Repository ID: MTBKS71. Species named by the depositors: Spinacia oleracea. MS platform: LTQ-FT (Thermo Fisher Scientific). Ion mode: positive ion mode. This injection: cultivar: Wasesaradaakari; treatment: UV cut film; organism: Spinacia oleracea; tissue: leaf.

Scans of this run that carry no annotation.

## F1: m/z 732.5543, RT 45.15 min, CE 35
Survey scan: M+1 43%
417.2558	5
476.3809	40
478.3606	40
494.4131	18
496.2473	100
504.1824	16
549.5170	9
577.2590	9
590.6058	13
591.5560	12

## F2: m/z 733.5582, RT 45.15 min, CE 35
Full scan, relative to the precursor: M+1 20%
420.3268	40
451.6952	20
476.4041	85
477.3533	100
479.3438	45
496.3492	23
504.3040	59
550.1089	32
592.3680	40
715.5728	24

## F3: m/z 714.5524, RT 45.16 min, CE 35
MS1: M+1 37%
282.2830	30
286.2320	46
313.2580	55
340.0752	37
358.8566	32
567.2773	28
573.1995	34
607.5533	60
650.6450	97
696.4493	100

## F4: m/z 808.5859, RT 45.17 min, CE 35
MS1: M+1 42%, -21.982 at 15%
504.3998	17
522.1886	20
526.3082	16
593.0698	9
667.4282	11
680.4866	25
697.4980	22
763.4590	11
780.5035	100
791.3647	29

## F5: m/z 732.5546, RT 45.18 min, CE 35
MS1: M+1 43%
323.2201	5
450.1804	6
476.4029	64
478.4210	77
494.1444	35
496.3391	100
504.2823	19
549.5457	14
591.3812	10
658.8914	22

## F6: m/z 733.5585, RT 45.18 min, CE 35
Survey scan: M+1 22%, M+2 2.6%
258.2842	13
327.2599	20
476.3527	19
477.3798	9
478.1915	22
479.3835	100
496.6804	20
505.3930	25
549.6744	16
621.5198	9

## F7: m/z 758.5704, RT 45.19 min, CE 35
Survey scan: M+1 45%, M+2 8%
494.3131	5
617.4054	100

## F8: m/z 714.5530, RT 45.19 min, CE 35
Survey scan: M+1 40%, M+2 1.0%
347.4091	93
357.4293	40
381.7039	93
395.4729	50
502.2333	36
615.8531	100
696.4622	87

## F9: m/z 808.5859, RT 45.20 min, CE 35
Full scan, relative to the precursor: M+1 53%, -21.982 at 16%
337.3668	9
362.9380	11
504.2491	20
522.2455	39
526.4118	52
667.2917	26
679.9567	19
680.7142	16
780.3700	100
790.9086	40

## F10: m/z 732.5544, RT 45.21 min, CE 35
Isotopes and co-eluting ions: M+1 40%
450.7272	7
476.3502	91
478.3286	62
494.5792	7
496.2931	100
549.4805	17
591.6712	10
714.6910	11
717.3414	7

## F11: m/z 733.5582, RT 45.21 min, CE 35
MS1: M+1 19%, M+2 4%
417.3560	27
469.2780	36
477.5211	49
478.4274	50
479.5184	26
497.2670	100
505.4625	32
550.4406	54
585.5318	42
592.6093	28

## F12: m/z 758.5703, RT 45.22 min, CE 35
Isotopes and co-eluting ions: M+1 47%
494.4656	5
522.3569	6
575.4556	4
616.5135	8
617.4540	100
724.2968	4
740.6904	6

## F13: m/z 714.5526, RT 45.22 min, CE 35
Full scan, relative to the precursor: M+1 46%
325.1538	19
361.0318	22
408.3437	22
553.0836	60
613.4146	19
621.1367	43
650.3386	27
696.5943	100

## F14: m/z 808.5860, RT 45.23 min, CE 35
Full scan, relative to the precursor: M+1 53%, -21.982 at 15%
492.1996	13
504.2769	17
522.3124	34
526.2711	27
680.4520	20
697.3117	18
748.7669	10
780.4786	100
790.7807	14
791.4409	10

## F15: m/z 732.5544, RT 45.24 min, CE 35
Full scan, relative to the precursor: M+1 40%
388.0238	12
450.3636	6
468.2374	7
476.3393	91
478.4171	36
496.2776	100
549.3273	16
591.7253	10
611.2637	21
713.6428	8

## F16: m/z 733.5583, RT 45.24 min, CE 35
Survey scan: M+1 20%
467.3659	25
476.4606	76
477.4088	100
478.5235	53
479.4053	73
496.4787	43
497.4190	35
505.2505	24
592.8421	25
602.0847	34

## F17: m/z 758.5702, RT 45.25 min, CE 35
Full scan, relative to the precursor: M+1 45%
476.3217	5
504.3405	9
522.3036	4
617.4645	100

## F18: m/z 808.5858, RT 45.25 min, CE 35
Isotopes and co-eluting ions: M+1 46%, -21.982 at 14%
504.3551	26
522.2182	44
526.3467	44
667.4902	21
679.1287	15
680.2229	57
681.2783	18
697.5278	21
772.3988	18
780.3881	100

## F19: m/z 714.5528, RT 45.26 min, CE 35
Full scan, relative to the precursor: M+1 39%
280.1693	67
359.1793	28
362.2349	70
448.4561	94
557.5395	24
573.4744	40
639.8461	52
691.2159	100
695.9665	23
696.7830	43

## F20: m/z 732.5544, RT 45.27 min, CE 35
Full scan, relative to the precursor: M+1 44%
476.3683	85
478.1509	62
496.4189	100
503.9743	31
547.2209	11
549.4976	22
590.4915	51
591.2728	12

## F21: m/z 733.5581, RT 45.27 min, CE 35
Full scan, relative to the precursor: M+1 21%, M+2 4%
451.4049	49
468.3051	37
476.3956	34
477.3145	88
479.3459	30
495.4125	33
496.3247	84
497.4899	100
550.6458	41
702.5273	36

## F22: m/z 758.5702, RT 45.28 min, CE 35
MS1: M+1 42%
363.3657	7
494.3224	6
617.3832	100

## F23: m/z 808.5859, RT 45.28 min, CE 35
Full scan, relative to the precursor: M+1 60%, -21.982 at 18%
504.0384	19
522.3242	21
525.6680	8
526.5497	16
667.6115	9
680.0032	9
763.2482	10
764.3754	10
780.3736	100
791.2446	29

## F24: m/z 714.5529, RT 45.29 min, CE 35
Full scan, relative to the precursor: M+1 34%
422.5193	27
436.1726	24
530.8600	40
550.2384	55
573.3906	71
574.7570	27
576.0698	23
589.7255	65
682.5016	100
696.0724	69

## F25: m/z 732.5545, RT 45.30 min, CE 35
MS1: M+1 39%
417.3571	27
468.4766	19
476.2831	81
478.3736	100
494.4786	8
496.3795	81
514.8503	16
549.4479	34
556.2675	15
590.6700	28

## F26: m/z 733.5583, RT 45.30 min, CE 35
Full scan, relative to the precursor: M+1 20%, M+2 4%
443.3347	20
476.2808	71
477.3799	80
478.3840	60
479.3186	82
495.9316	36
496.5399	20
497.3583	100
550.5060	27
716.2049	26

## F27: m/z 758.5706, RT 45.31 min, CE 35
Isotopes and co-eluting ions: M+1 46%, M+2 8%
476.4367	6
494.2576	7
504.3670	15
617.4377	100

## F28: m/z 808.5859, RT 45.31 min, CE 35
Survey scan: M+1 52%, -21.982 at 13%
379.1722	19
414.1921	18
464.5413	14
492.2747	19
504.4468	22
522.3101	22
526.3682	71
680.2187	17
697.3217	14
780.2402	100

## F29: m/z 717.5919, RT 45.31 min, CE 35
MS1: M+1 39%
574.6253	8
575.6351	6
592.4592	69
640.3499	8
698.1707	10
699.3420	100

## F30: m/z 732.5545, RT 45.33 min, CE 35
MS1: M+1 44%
309.0999	5
450.5167	30
468.5099	6
476.2317	100
477.9445	13
494.3350	10
496.3071	66
590.3863	21
591.6375	9
677.8215	7

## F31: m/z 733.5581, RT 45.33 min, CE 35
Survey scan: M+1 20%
346.2335	25
473.4201	22
476.4365	71
477.5668	33
496.3939	42
497.4373	100
504.2030	18
550.4038	15
687.3597	15
705.4362	10

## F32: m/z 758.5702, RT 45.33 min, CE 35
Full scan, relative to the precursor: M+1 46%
334.8024	5
476.3311	12
494.1548	8
504.0997	7
617.4769	100

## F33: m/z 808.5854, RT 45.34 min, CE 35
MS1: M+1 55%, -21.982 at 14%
421.9724	7
504.2385	10
522.3447	16
526.2774	31
544.1614	16
667.0364	8
667.7015	8
680.2193	48
780.4388	100
791.4721	12

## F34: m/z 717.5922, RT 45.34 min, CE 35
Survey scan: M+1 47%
592.5766	56
699.3076	100

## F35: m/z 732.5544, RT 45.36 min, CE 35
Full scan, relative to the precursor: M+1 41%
326.3067	19
450.3030	11
476.0648	96
478.3300	27
496.3109	100
576.2502	19
590.5657	10
591.3005	23
663.4302	14
696.4052	9

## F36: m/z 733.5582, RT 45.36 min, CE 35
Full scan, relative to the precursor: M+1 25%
469.1025	15
476.2911	100
477.4551	56
479.4046	60
496.3560	47
504.7878	17
518.2364	20
532.5228	16
550.6128	23
565.3752	14

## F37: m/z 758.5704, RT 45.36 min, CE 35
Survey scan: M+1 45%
364.2590	5
391.3084	7
476.4848	5
494.2820	7
504.2983	15
617.4330	100
740.3180	6

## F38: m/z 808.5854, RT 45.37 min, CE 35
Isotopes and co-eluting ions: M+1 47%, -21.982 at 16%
504.2435	17
522.3130	36
526.4386	34
569.4887	12
666.5244	12
680.2384	30
697.4431	26
764.6138	15
780.3204	100
791.3814	12

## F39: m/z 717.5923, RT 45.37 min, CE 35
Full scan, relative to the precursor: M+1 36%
574.5292	8
592.5692	100
698.9120	16
699.5487	73
708.0769	6

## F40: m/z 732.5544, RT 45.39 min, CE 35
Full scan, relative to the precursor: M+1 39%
367.4061	27
422.4674	13
454.3167	20
468.7007	18
476.2885	49
478.4014	100
496.4087	88
538.7463	15
549.2246	28
590.4322	34

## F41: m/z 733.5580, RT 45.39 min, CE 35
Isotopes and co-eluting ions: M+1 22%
243.9554	21
450.3380	37
469.1000	43
476.4219	99
477.4498	45
478.4036	100
479.4584	53
496.3545	66
497.3641	29
550.6318	32

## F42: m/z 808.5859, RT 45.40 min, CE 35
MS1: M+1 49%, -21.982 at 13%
476.3009	9
504.4950	41
522.0656	31
526.3301	74
553.3079	11
667.5074	10
749.4636	9
780.4258	100
790.4089	9
791.6436	10

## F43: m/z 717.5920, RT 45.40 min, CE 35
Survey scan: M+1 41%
592.4242	49
640.6271	6
698.8437	8
699.4706	100

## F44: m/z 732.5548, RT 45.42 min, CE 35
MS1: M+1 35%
476.3273	100
478.5459	27
496.2354	67
504.7341	8
546.8642	5
549.6082	18
590.4417	11

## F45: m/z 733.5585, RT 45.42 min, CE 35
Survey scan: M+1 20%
469.3979	11
476.5125	100
477.2706	77
478.3227	38
479.4150	33
496.3928	87
497.3002	53
504.3013	9
505.4717	24
549.4700	21

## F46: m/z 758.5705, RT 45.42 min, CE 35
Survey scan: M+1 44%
420.3237	4
476.3593	12
494.2574	6
504.5797	9
522.4199	4
616.7692	8
617.4758	100
721.4750	5
739.6514	5

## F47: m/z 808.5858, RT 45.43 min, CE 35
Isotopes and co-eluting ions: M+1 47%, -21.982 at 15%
504.3225	19
522.2422	28
526.3837	26
667.3453	13
680.3687	25
697.5598	32
764.4626	12
780.4872	100
790.5865	28
791.5655	15

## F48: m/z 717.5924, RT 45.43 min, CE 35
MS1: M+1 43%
574.5054	4
575.5242	6
592.4724	72
640.3596	9
699.3495	100

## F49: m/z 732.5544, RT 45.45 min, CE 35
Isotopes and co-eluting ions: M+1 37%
468.3777	17
476.0687	85
476.7455	48
478.5128	95
496.3734	100
504.4131	35
549.3005	35
570.6142	36
590.3403	42
591.4315	28

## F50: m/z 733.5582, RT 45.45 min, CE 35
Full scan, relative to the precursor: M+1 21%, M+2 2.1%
468.4250	28
476.4534	63
477.4644	24
478.9471	88
494.5485	20
496.5858	100
497.3643	46
505.1467	30
540.3566	40
665.3906	28

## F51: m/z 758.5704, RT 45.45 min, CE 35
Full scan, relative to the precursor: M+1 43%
476.3389	7
504.4082	8
522.3402	7
617.4858	100

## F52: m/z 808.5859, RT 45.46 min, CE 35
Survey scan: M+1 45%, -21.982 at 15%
362.3536	8
504.1854	26
522.2579	16
526.2505	55
666.6207	27
667.4405	14
680.4579	41
780.4537	100
790.3160	14
791.3166	32

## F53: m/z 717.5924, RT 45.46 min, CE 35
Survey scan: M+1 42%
592.5872	79
699.3577	100

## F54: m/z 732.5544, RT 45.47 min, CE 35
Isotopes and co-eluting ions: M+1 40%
399.3048	14
446.3923	25
476.1854	99
478.3017	43
496.4379	100
504.3246	51
549.6451	32
590.5436	75
591.5439	48
713.3844	18

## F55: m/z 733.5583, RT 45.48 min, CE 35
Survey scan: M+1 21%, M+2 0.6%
351.3168	16
422.6648	33
461.3988	16
476.2904	62
477.4556	93
479.5115	39
484.4783	17
496.1688	100
497.2555	60
613.2523	43

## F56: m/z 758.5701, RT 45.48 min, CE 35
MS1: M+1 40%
335.8434	5
476.4646	7
494.2396	13
504.4972	7
595.3052	6
616.8729	11
617.5165	100
721.9100	4
739.2963	13

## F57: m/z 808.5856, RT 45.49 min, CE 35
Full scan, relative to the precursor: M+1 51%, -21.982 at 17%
504.3698	52
522.1296	34
526.2434	62
625.2199	16
680.2593	43
697.4144	29
747.7824	19
780.3310	100
790.6708	42
791.6310	32

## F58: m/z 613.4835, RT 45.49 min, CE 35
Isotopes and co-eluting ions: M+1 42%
335.3228	15
337.3500	12
489.4701	12
503.4905	21
521.4777	55
539.4693	34
543.5251	9
557.3553	11
577.4088	10
595.4244	100

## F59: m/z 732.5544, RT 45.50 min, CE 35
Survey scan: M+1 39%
417.4285	21
450.1565	56
468.2295	22
476.3656	100
478.2809	75
496.3885	75
504.1130	26
522.1693	25
590.3104	25
591.6345	8

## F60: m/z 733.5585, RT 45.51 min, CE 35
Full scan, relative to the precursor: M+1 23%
450.1724	27
476.2950	64
477.0808	59
478.9131	72
479.5536	32
495.4886	39
496.4388	52
497.4023	100
505.4963	21
549.5548	19
